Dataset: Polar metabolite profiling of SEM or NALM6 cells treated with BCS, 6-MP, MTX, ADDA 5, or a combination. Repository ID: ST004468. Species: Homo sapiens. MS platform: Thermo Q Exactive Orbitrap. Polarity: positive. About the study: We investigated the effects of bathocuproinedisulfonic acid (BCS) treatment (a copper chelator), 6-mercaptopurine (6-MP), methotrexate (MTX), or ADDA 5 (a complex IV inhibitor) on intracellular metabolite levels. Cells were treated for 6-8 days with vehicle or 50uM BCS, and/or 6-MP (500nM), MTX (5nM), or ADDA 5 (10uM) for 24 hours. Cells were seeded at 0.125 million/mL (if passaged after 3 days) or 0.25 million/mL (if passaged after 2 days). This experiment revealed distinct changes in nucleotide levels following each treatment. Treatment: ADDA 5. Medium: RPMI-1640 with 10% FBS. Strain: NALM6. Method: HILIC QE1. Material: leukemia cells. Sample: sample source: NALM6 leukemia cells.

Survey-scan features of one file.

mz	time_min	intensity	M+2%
154.990	0.09	2.8e5	-
84.044	0.14	1.8e5	-
268.091	0.14	7.6e4	-
143.081	0.14	7.3e4	-
136.075	0.14	7.1e4	-
284.081	0.14	6.1e4	-
142.086	0.21	8.2e4	-
165.029	0.21	7.5e4	-
124.097	0.24	2.3e5	-
271.105	0.24	1.6e5	-
251.088	0.24	9.8e4	-
399.250	0.24	5.3e4	-
90.055	0.24	5.1e4	-
490.192	0.24	4.5e4	-
244.154	0.24	4.1e4	-
359.371	0.26	3.4e5	-
115.123	0.26	3.0e5	-
548.227	0.26	2.8e5	-
172.133	0.26	2.3e5	-
273.253	0.26	2.1e5	-
132.102	0.26	2.0e5	-
764.573	0.26	2.0e5	-
459.414	0.26	8.7e4	-
210.094	0.26	7.2e4	-
186.148	0.26	5.4e4	-
151.096	0.29	1.0e5	-
328.175	0.29	9.8e4	-
208.169	0.29	9.3e4	-
124.106	0.29	8.1e4	-
89.079	0.29	5.3e4	-
123.100	0.29	5.3e4	-
164.143	0.29	5.1e4	-
124.072	0.31	1.6e5	-
201.086	0.31	6.6e4	-
161.107	0.31	5.6e4	-
206.066	0.31	4.6e4	-
137.107	0.34	5.6e4	-
126.066	0.36	2.4e5	-
336.141	0.36	6.5e4	-
163.075	0.36	6.1e4	-
399.346	0.36	5.7e4	-
723.511	0.39	1.6e5	-
155.106	0.39	6.7e4	-
289.247	0.39	4.7e4	-
665.459	0.41	8.6e4	-
103.050	0.41	5.5e4	-
75.100	0.44	7.8e5	-
144.927	0.44	1.0e5	-
172.169	0.44	5.8e4	-
327.007	0.44	5.2e4	-
181.060	0.44	3.9e4	-
159.149	0.46	3.8e5	-
236.110	0.46	1.5e5	-
158.137	0.46	1.2e5	-
309.226	0.46	1.2e5	-
512.284	0.46	1.1e5	-
250.177	0.46	1.0e5	-
158.165	0.46	8.6e4	-
192.138	0.46	8.2e4	-
314.196	0.46	8.2e4	-
151.086	0.46	7.5e4	-
179.112	0.46	6.5e4	-
72.044	0.46	5.4e4	-
273.032	0.46	5.3e4	-
129.102	0.46	5.2e4	-
477.166	0.46	4.7e4	-
96.068	0.49	5.6e4	-
158.092	0.49	5.6e4	-
396.162	0.51	1.2e5	-
123.447	0.51	1.1e5	-
765.575	0.51	1.1e5	-
124.731	0.51	9.6e4	-
476.393	0.51	7.0e4	-
144.102	0.51	6.0e4	-
256.226	0.51	6.0e4	-
73.040	0.51	5.3e4	-
519.180	0.54	7.8e4	-
399.250	0.54	7.7e4	-
289.247	0.54	7.5e4	-
360.237	0.54	7.2e4	-
155.118	0.54	7.2e4	-
245.193	0.54	7.2e4	-
522.198	0.54	7.1e4	-
196.133	0.54	5.4e4	-
124.051	0.56	4.2e5	-
148.060	0.56	5.1e4	-
131.081	0.56	4.9e4	-
124.093	0.59	7.6e5	-
124.122	0.59	4.6e5	-
113.034	0.59	7.2e4	-
219.135	0.59	6.0e4	-
277.200	0.59	4.6e4	-
123.079	0.61	6.0e5	-
533.292	0.66	4.6e5	-
764.571	0.66	2.1e5	-
401.198	0.66	1.5e5	-
308.167	0.66	8.3e4	-
270.242	0.66	6.7e4	-
161.092	0.66	4.7e4	-
680.479	0.69	6.7e5	-
125.107	0.69	1.0e5	-
445.382	0.69	7.8e4	-
179.060	0.69	7.0e4	-
397.378	0.69	6.7e4	-
216.195	0.69	6.4e4	-
237.169	0.69	5.5e4	-
123.091	0.69	5.4e4	-
332.331	0.69	4.2e4	-
663.452	0.71	7.3e5	9
722.509	0.71	6.7e5	-
128.953	0.71	1.7e5	-
448.232	0.71	9.8e4	-
140.045	0.71	9.6e4	-
427.166	0.71	8.9e4	-
464.372	0.71	6.9e4	-
158.165	0.71	6.0e4	-
225.196	0.71	5.7e4	-
215.139	0.71	5.4e4	-
254.120	0.74	2.5e5	-
278.247	0.74	1.1e5	-
549.230	0.74	9.3e4	-
140.107	0.74	9.2e4	-
449.365	0.74	8.9e4	-
462.361	0.74	8.9e4	-
305.141	0.74	6.8e4	-
398.178	0.74	6.6e4	-
227.175	0.74	6.0e4	-
193.133	0.74	6.0e4	-
154.122	0.74	5.8e4	-
184.133	0.74	5.4e4	-
238.122	0.74	5.1e4	-
145.133	0.76	5.7e4	-
107.060	0.79	1.7e5	-
104.107	0.79	1.3e5	-
289.247	0.79	8.1e4	-
149.055	0.79	7.4e4	-
129.065	0.79	6.9e4	-
169.072	0.79	6.9e4	-
155.106	0.79	6.8e4	-
414.173	0.79	6.2e4	-
243.056	0.79	6.0e4	-
109.076	0.79	5.7e4	-
130.159	0.79	5.7e4	-
395.151	0.79	4.1e4	-
124.078	0.81	3.0e5	-
120.055	0.81	1.2e5	-
186.148	0.81	1.1e5	-
92.034	0.81	1.0e5	-
339.160	0.81	9.5e4	-
202.143	0.81	7.2e4	-
161.096	0.81	6.7e4	-
96.055	0.81	6.4e4	-
124.065	0.81	6.3e4	-
150.018	0.81	6.2e4	-
318.190	0.81	4.8e4	-
182.190	0.83	7.3e4	-
165.077	0.83	6.9e4	-
141.029	0.83	6.4e4	-
124.100	0.86	2.4e5	-
124.072	0.86	1.6e5	-
468.240	0.86	9.4e4	-
131.118	0.86	9.2e4	-
98.047	0.86	8.9e4	-
239.011	0.86	8.1e4	-
151.021	0.86	7.0e4	-
80.049	0.86	6.7e4	-
219.174	0.86	6.6e4	-
171.087	0.86	6.4e4	-
244.932	0.86	6.2e4	-
273.032	0.86	5.7e4	-
153.091	0.88	4.1e4	-
158.137	0.91	7.1e4	-
165.029	0.91	5.1e4	-
135.055	0.91	4.9e4	-
210.196	0.93	2.5e5	-
773.535	0.93	1.0e5	-
534.295	0.93	9.6e4	-
74.099	0.93	8.4e4	-
176.139	0.93	7.5e4	-
240.180	0.93	6.6e4	-
145.097	0.96	1.0e5	-
397.378	0.96	5.0e4	-
202.143	0.96	4.9e4	-
101.066	0.98	9.2e4	-
91.724	0.98	6.6e4	-
139.098	0.98	6.5e4	-
295.211	1.01	6.8e4	-
123.447	1.01	6.8e4	-
113.034	1.01	6.8e4	-
205.085	1.01	6.7e4	-
124.731	1.01	6.4e4	-
168.076	1.01	6.0e4	-
155.106	1.01	4.7e4	-
195.087	1.01	4.4e4	-
150.102	1.04	9.0e4	-
152.047	1.04	8.1e4	-
124.111	1.04	7.8e4	-
117.070	1.04	7.0e4	-
365.025	1.04	6.5e4	-
171.087	1.04	5.7e4	-
